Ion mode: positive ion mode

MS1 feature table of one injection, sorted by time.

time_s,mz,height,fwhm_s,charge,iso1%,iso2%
387,497.750,1.1e4,3,-,-,-
387,486.267,7.5e3,5,-,-,-
387,489.768,6.0e3,2,2,53,-
388,939.564,1.2e4,3,1,67,34
388,422.298,8.9e3,4,-,-,-
388,912.495,7.7e3,3,-,-,-
388,894.483,7.2e3,2,1,46,-
388,976.554,5.2e3,2,2,107,-
388,738.945,5.2e3,3,2,77,-
388,590.332,4.6e3,4,-,-,-
388,973.510,3.8e3,3,1,60,51
388,934.536,5.7e3,3,2,104,-
388,290.158,4.4e3,4,-,-,-
388,961.569,4.2e3,3,-,-,-
388,143.955,3.6e3,3,-,-,-
388,524.157,2.6e4,2,-,-,-
388,184.074,2.0e4,4,-,-,-
388,239.636,1.8e4,4,-,-,-
388,625.451,1.6e4,2,1,29,-
388,526.887,1.2e4,2,-,-,-
388,715.893,1.1e4,3,2,80,-
388,477.778,1.0e4,3,-,-,-
388,528.361,6.6e3,8,-,-,-
388,282.652,6.2e3,5,-,-,-
388,533.837,5.4e3,3,-,-,-
388,290.639,4.5e3,5,-,-,-
388,759.964,4.3e3,3,-,-,-
388,801.994,4.2e3,3,2,90,-
389,440.996,2.7e4,3,-,-,-
389,441.193,1.9e4,2,-,-,-
389,736.914,1.9e4,3,2,72,-
389,230.638,1.6e4,4,2,37,-
389,395.253,1.6e4,3,1,18,-
389,442.535,1.5e4,3,-,-,-
389,660.532,1.2e4,2,1,36,-
389,508.285,1.2e4,3,2,47,-
389,852.475,8.8e3,3,1,43,-
389,273.667,8.1e3,4,2,22,-
389,510.284,8.1e3,2,2,57,-
389,728.927,7.9e3,3,2,87,-
389,956.058,7.5e3,3,-,-,-
389,709.951,5.8e3,3,2,89,-
389,533.843,5.1e3,3,-,-,-
389,271.650,5.0e3,4,-,-,-
389,399.224,4.6e3,2,-,-,-
389,159.947,4.5e3,5,-,-,-
389,770.963,4.2e3,3,2,93,-
389,155.011,4.0e3,3,-,-,-
389,998.085,4.0e3,2,-,-,-
389,499.529,4.0e3,2,-,-,-
389,136.932,3.5e3,7,-,-,-
389,870.488,1.9e4,3,1,38,10
389,460.499,1.9e4,3,-,-,-
389,251.152,1.7e4,4,-,-,-
389,897.551,1.7e4,3,1,54,28
389,694.887,1.6e4,3,2,79,-
389,435.225,1.0e4,4,-,-,-
389,931.497,7.0e3,3,1,75,55
389,914.031,6.9e3,2,1,27,-
389,415.191,6.4e3,4,-,-,-
389,919.546,6.4e3,2,-,-,-
389,509.285,6.2e3,3,-,-,-
389,895.060,5.8e3,2,-,-,-
389,934.524,5.0e3,3,2,118,-
389,482.583,4.8e3,2,-,-,-
389,982.609,4.4e3,2,-,-,-
389,457.491,3.7e3,2,-,-,-
389,474.228,2.9e4,4,-,-,-
389,449.784,1.7e4,3,1,20,-
389,476.746,1.7e4,3,-,-,-
389,251.652,1.0e4,2,-,-,-
389,675.914,6.7e3,3,2,73,-
389,479.798,5.6e3,2,-,-,-
389,240.622,5.3e3,4,-,-,-
389,259.137,4.3e3,3,-,-,-
389,433.414,4.1e3,3,-,-,-
389,806.571,4.1e3,2,-,-,-
389,562.309,3.9e3,4,-,-,-
390,260.658,2.2e4,4,2,26,-
390,494.218,1.4e4,4,1,35,42
390,247.630,1.2e4,5,2,25,-
390,451.212,1.1e4,4,-,-,-
390,468.759,6.3e3,4,2,54,-
390,485.263,2.9e4,8,-,-,-
390,506.275,1.4e4,5,1,54,-
390,257.601,1.2e4,6,-,-,-
390,539.240,1.1e4,4,-,-,-
390,625.390,6.9e3,32,-,-,-
390,530.323,4.6e3,2,-,-,-
390,644.261,3.7e3,9,-,-,-
391,321.212,1.5e4,2,-,-,-
391,280.096,8.0e3,1,-,-,-
391,548.372,1.0e4,3,1,26,-
391,327.289,9.5e3,4,-,-,-
391,486.272,5.0e3,3,-,-,-
391,471.328,4.5e3,21,-,-,-
391,564.293,4.5e3,3,-,-,-
391,544.230,4.4e3,4,-,-,-
391,400.304,4.3e3,12,-,-,-
391,594.350,1.9e4,2,1,27,-
391,468.309,1.8e4,5,1,17,-
391,629.313,1.3e4,4,1,28,-
391,665.463,6.0e3,33,1,32,-
391,494.317,5.5e3,14,-,-,-
391,570.354,5.3e3,3,-,-,-
392,480.704,9.7e3,3,-,-,-
392,726.557,4.8e3,4,-,-,-
392,301.610,4.6e3,3,-,-,-
392,503.293,1.6e4,3,-,-,-
392,251.645,9.6e3,1,-,-,-
392,300.992,8.3e3,4,1,16,12
392,363.319,5.7e3,4,-,-,-
392,305.662,5.2e3,3,2,45,-
392,428.335,4.3e3,18,-,-,-
392,278.607,3.9e3,3,-,-,-
393,274.656,9.8e3,6,-,-,-
393,414.355,3.9e3,4,-,-,-
393,278.604,3.8e3,4,-,-,-
393,473.265,3.5e3,6,-,-,-
393,322.630,1.0e4,5,1,15,-
393,472.359,3.4e3,16,-,-,-
393,406.275,2.0e4,3,1,20,-
393,361.234,1.7e4,31,-,-,-
393,399.176,9.8e3,3,-,-,-
393,140.998,8.8e3,4,-,-,-
393,533.387,8.6e3,11,1,17,-
393,383.406,7.5e3,2,-,-,-
393,623.297,7.2e3,10,1,32,-
393,156.041,5.1e3,31,-,-,-
393,427.304,5.3e3,26,-,-,-
393,301.140,5.0e3,4,-,-,-
393,371.099,4.0e3,3,-,-,-
393,621.294,3.7e3,6,-,-,-
393,229.139,3.6e3,3,-,-,-
394,411.093,1.1e4,3,1,35,20
394,314.643,4.2e3,6,-,-,-
394,323.133,3.9e3,5,2,37,-
394,637.266,3.8e3,6,1,28,-
394,217.104,3.5e3,4,-,-,-
394,355.070,3.4e3,2,-,-,-
394,61.008,5.8e3,31,-,-,-
394,445.332,4.0e3,9,-,-,-
394,283.261,1.1e4,3,-,-,-
394,123.040,7.4e3,32,-,-,-
394,112.978,6.3e3,31,-,-,-
394,239.966,4.4e3,6,-,-,-
395,524.295,2.6e4,5,-,-,-
395,452.373,1.2e4,3,1,28,-
395,229.142,4.0e3,5,-,-,-
395,326.378,1.5e4,3,1,26,-
396,512.309,8.6e3,3,2,60,-
396,252.640,9.1e3,3,-,-,-
396,461.227,6.2e3,4,-,-,-
396,824.535,4.0e3,3,-,-,-
397,565.256,9.3e3,4,-,-,-
397,390.278,4.5e3,4,1,24,-
397,292.300,2.2e4,4,1,20,-
397,725.554,1.8e4,5,1,41,12
397,270.609,1.1e4,3,2,28,-
397,507.329,1.1e4,2,-,-,-
397,446.303,7.6e3,4,1,24,-
397,632.218,4.7e3,3,-,-,-
397,501.231,4.5e3,3,-,-,-
397,483.288,2.9e4,3,2,54,-
397,464.814,2.6e4,3,1,33,-
397,482.233,1.6e4,4,-,-,-
397,243.647,1.6e4,3,2,41,-
397,443.248,1.4e4,3,-,-,-
397,441.207,1.1e4,4,1,20,-
397,440.409,7.8e3,3,1,28,-
397,965.563,7.3e3,3,1,50,-
397,244.146,6.1e3,3,1,22,-
397,502.764,5.2e3,3,-,-,-
397,416.369,4.4e3,3,-,-,-
397,521.235,4.3e3,4,2,32,-
397,244.648,4.2e3,4,2,32,-
397,505.316,3.9e3,3,2,65,-
398,414.357,2.5e4,3,1,24,-
398,310.309,8.7e3,4,1,23,-
398,505.325,3.9e3,3,2,65,-
398,273.667,2.1e4,3,2,29,-
398,525.309,8.5e3,3,2,46,-
398,272.659,6.5e3,2,-,-,-
398,586.326,6.1e3,2,-,-,-
398,285.674,3.9e3,3,-,-,-
398,655.326,3.9e3,3,-,-,-
399,572.450,1.8e4,3,1,32,-
399,485.280,1.2e4,3,2,48,-
399,528.345,7.8e3,3,-,-,-
399,632.320,5.2e3,3,1,36,-
399,548.608,4.7e3,2,-,-,-
399,504.255,7.6e3,3,-,-,-
399,810.585,5.1e3,5,-,-,-
399,468.530,2.4e4,3,-,-,-
399,463.214,1.7e4,3,-,-,-
399,296.296,3.5e3,3,-,-,-
399,552.260,3.7e3,3,1,44,-
400,309.279,2.4e4,3,-,-,-
400,82.015,4.0e3,32,-,-,-
400,375.250,3.8e3,3,-,-,-
